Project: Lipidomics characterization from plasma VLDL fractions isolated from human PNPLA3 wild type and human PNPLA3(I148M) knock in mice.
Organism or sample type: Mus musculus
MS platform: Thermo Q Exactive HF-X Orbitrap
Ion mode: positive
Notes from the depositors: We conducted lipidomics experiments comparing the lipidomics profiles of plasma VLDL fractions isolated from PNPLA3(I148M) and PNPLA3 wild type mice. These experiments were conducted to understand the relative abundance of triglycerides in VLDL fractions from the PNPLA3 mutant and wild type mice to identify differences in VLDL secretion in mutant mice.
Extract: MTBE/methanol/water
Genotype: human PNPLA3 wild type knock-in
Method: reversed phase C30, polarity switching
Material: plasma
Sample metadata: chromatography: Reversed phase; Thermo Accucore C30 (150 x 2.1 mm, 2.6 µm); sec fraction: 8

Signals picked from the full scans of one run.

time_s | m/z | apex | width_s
1342 | 760.6663 | 5.9e5 | 85
1348 | 255.1061 | 9.2e5 | 92
1348 | 215.0791 | 4.1e5 | 89
1351 | 377.3259 | 6.3e5 | 550
1351 | 705.6387 | 5.7e5 | 91
1352 | 906.8487 | 5.8e5 | 8
1354 | 376.3185 | 5.5e5 | 86
1355 | 725.6082 | 1.3e6 | 94
1355 | 721.5857 | 9.3e5 | 91
1357 | 880.8336 | 5.3e5 | 5
1357 | 374.3027 | 4.4e5 | 168
1358 | 774.6919 | 5.3e5 | 287
1359 | 723.6016 | 1.0e7 | 93
1359 | 267.1062 | 5.6e6 | 398
1359 | 408.3084 | 1.5e6 | 87
1360 | 722.5893 | 5.3e5 | 86
1360 | 275.1234 | 5.0e5 | 87
1361 | 254.0940 | 5.6e5 | 301
1364 | 311.0451 | 1.0e6 | 381
1365 | 366.3213 | 2.9e6 | 548
1365 | 349.2946 | 1.7e6 | 453
1365 | 424.3632 | 8.7e5 | 725
1365 | 236.1868 | 8.0e5 | 10
1365 | 474.3903 | 6.0e5 | 246
1365 | 278.2688 | 4.4e5 | 10
1365 | 213.1597 | 4.2e5 | 446
1366 | 322.2950 | 3.7e6 | 88
1366 | 391.2837 | 2.1e6 | 8
1366 | 438.3789 | 1.9e6 | 842
1366 | 243.2107 | 1.7e6 | 5
1366 | 680.4803 | 1.2e6 | 8
1366 | 702.6515 | 9.6e5 | 13
1366 | 282.2788 | 6.3e5 | 12
1366 | 352.3207 | 5.6e5 | 22
1366 | 239.1270 | 5.3e5 | 11
1366 | 336.3254 | 5.1e5 | 13
1366 | 201.1638 | 4.5e5 | 4
1367 | 369.3513 | 1.5e8 | 6
1367 | 675.6779 | 3.2e7 | 5
1367 | 1026.9957 | 3.1e6 | 5
1367 | 674.6718 | 2.1e6 | 5
1367 | 257.2262 | 1.3e6 | 5
1367 | 746.7151 | 1.1e6 | 5
1367 | 215.1797 | 8.8e5 | 5
1367 | 386.3776 | 8.1e5 | 7
1367 | 259.2419 | 7.7e5 | 6
1367 | 287.2730 | 7.6e5 | 5
1367 | 233.2261 | 7.4e5 | 5
1367 | 244.1907 | 7.2e5 | 263
1367 | 247.2417 | 7.0e5 | 6
1367 | 213.1961 | 5.4e5 | 405
1367 | 270.2425 | 5.3e5 | 13
1367 | 273.2573 | 5.1e5 | 5
1367 | 219.2106 | 4.8e5 | 6
1367 | 229.1945 | 4.5e5 | 4
1368 | 685.6245 | 7.7e6 | 207
1368 | 338.3414 | 4.1e6 | 14
1368 | 422.3413 | 3.9e6 | 8
1368 | 305.2684 | 2.5e6 | 177
1368 | 663.4535 | 1.9e6 | 8
1368 | 984.8778 | 1.6e6 | 135
1368 | 657.5929 | 1.5e6 | 15
1368 | 350.3262 | 1.3e6 | 156
1368 | 683.6085 | 1.0e6 | 13
1368 | 699.6040 | 9.8e5 | 187
1368 | 680.6342 | 9.3e5 | 8
1368 | 666.6589 | 8.8e5 | 80
1368 | 203.1794 | 6.4e5 | 6
1368 | 333.2996 | 5.6e5 | 54
1368 | 304.2492 | 5.5e5 | 215
1368 | 419.3152 | 4.8e5 | 7
1368 | 217.1950 | 4.6e5 | 5
1368 | 723.5111 | 4.5e5 | 7
1368 | 271.2266 | 4.4e5 | 120
1368 | 701.6194 | 1.4e7 | 257
1368 | 681.6508 | 4.5e6 | 374
1368 | 228.1958 | 3.3e6 | 208
1368 | 410.3476 | 1.9e6 | 548
1368 | 394.3501 | 1.9e6 | 394
1368 | 436.3572 | 1.2e6 | 10
1368 | 303.1799 | 8.9e5 | 10
1368 | 380.3370 | 7.8e5 | 401
1368 | 226.1801 | 7.5e5 | 261
1368 | 718.6467 | 6.4e5 | 37
1368 | 667.6131 | 5.7e5 | 11
1368 | 336.3107 | 5.4e5 | 70
1368 | 231.1591 | 5.4e5 | 11
1368 | 493.4734 | 4.9e5 | 52
1369 | 277.1279 | 4.9e5 | 11
1376 | 454.3740 | 9.5e5 | 523
1381 | 255.1061 | 1.0e6 | 150
1383 | 406.3290 | 4.3e5 | 146
1384 | 310.2350 | 6.9e5 | 146
1385 | 253.0906 | 5.9e6 | 380
1386 | 234.0972 | 8.7e5 | 167
1386 | 376.3185 | 5.9e5 | 147
1387 | 705.6387 | 7.1e5 | 146
1387 | 760.6659 | 6.1e5 | 146
1395 | 343.1725 | 2.1e6 | 150
1400 | 339.1389 | 4.6e5 | 232
1412 | 268.1097 | 6.1e5 | 242
1412 | 1007.8641 | 4.4e5 | 145
1412 | 276.1067 | 4.4e5 | 150
1414 | 688.6396 | 5.4e5 | 147
1421 | 374.3027 | 4.8e5 | 147
1425 | 285.1307 | 9.8e5 | 153
1427 | 1006.8609 | 1.1e6 | 146
1427 | 250.1777 | 1.0e6 | 148
1427 | 786.6843 | 5.2e5 | 146
1429 | 331.1124 | 4.6e5 | 240
1435 | 213.1096 | 4.6e5 | 157
1439 | 413.2660 | 4.4e5 | 148
1445 | 722.5892 | 5.3e5 | 146
1446 | 724.6048 | 5.7e6 | 146
1446 | 271.1514 | 2.5e6 | 153
1447 | 443.1829 | 4.9e5 | 146
1470 | 299.1096 | 4.4e5 | 154
1471 | 215.0790 | 4.6e5 | 146
1473 | 408.3084 | 1.4e6 | 148
1473 | 395.3503 | 6.6e5 | 247
1478 | 265.0906 | 4.2e5 | 152
1479 | 721.5857 | 1.1e6 | 147
1479 | 392.3133 | 4.2e5 | 147
1484 | 546.2853 | 4.8e5 | 154
1484 | 411.3510 | 5.1e5 | 442
1486 | 215.1253 | 6.3e5 | 160
1490 | 985.8840 | 7.7e5 | 244
1493 | 725.6081 | 1.5e6 | 146
1494 | 703.6312 | 5.9e6 | 148
1503 | 679.5753 | 7.7e5 | 146
1503 | 517.2564 | 5.7e5 | 146
1506 | 709.6133 | 5.4e5 | 146
1507 | 707.6064 | 4.1e6 | 147
1507 | 739.5720 | 4.9e5 | 142
1511 | 723.6015 | 1.2e7 | 146
1511 | 704.6354 | 2.6e6 | 147
1511 | 708.6097 | 2.0e6 | 146
1511 | 1005.8574 | 1.4e6 | 147
1517 | 275.1232 | 7.0e5 | 149
1518 | 303.1174 | 1.6e6 | 152
1518 | 205.1295 | 1.5e6 | 247
1518 | 225.0958 | 5.3e6 | 153
1518 | 327.2503 | 3.7e6 | 150
1518 | 202.1299 | 1.7e6 | 239
1518 | 371.2767 | 1.6e6 | 28
1518 | 355.2816 | 1.1e6 | 150
1518 | 253.1270 | 9.1e5 | 56
1518 | 297.1219 | 5.6e5 | 45
1518 | 281.1354 | 5.1e5 | 391
1518 | 341.2660 | 4.9e5 | 149
1518 | 263.1249 | 4.4e5 | 19
1519 | 239.1114 | 1.8e7 | 8
1519 | 201.1346 | 6.7e6 | 7
1519 | 209.1018 | 4.7e6 | 8
1519 | 217.1046 | 2.1e6 | 155
1519 | 273.1667 | 1.8e6 | 7
1519 | 208.1193 | 1.3e6 | 14
1519 | 215.1503 | 1.3e6 | 8
1519 | 206.1037 | 1.2e6 | 11
1519 | 281.1970 | 1.1e6 | 12
1519 | 279.2178 | 9.2e5 | 12
1519 | 213.0870 | 9.0e5 | 6
1519 | 399.3082 | 8.2e5 | 9
1519 | 226.1912 | 6.6e5 | 7
1519 | 415.3031 | 5.7e5 | 11
1519 | 293.2333 | 5.7e5 | 253
1519 | 261.1307 | 5.2e5 | 28
1519 | 443.3343 | 5.2e5 | 11
1519 | 295.2491 | 5.1e5 | 10
1519 | 255.0750 | 5.0e5 | 19
1519 | 385.2925 | 4.2e5 | 6
1520 | 217.1295 | 1.6e7 | 8
1520 | 203.1138 | 6.2e6 | 9
1520 | 253.1657 | 4.2e6 | 7
1520 | 267.1813 | 1.2e6 | 12
1520 | 267.2178 | 1.1e6 | 21
1520 | 279.2542 | 9.6e5 | 308
1520 | 243.1114 | 8.0e5 | 60
1520 | 265.1658 | 7.5e5 | 9
1520 | 251.1114 | 7.0e5 | 155
1520 | 241.0957 | 6.1e5 | 70
1520 | 283.1760 | 5.4e5 | 13
1520 | 279.1815 | 5.1e5 | 17
1520 | 277.2384 | 5.1e5 | 15
1520 | 361.2327 | 5.0e5 | 9
1521 | 239.1500 | 4.8e6 | 7
1521 | 205.1448 | 3.1e6 | 7
1521 | 213.1345 | 2.4e6 | 7
1521 | 211.1916 | 1.7e6 | 11
1521 | 223.1185 | 1.7e6 | 8
1521 | 353.1542 | 1.6e6 | 6
1521 | 227.1501 | 1.6e6 | 11
1521 | 229.1295 | 1.5e6 | 10
1521 | 255.0852 | 1.4e6 | 7
1521 | 253.2021 | 1.4e6 | 14
1521 | 285.1667 | 1.2e6 | 10
1521 | 241.1658 | 1.1e6 | 23
1521 | 269.1606 | 7.5e5 | 10
1521 | 255.1814 | 7.2e5 | 29
1521 | 289.1615 | 6.9e5 | 6
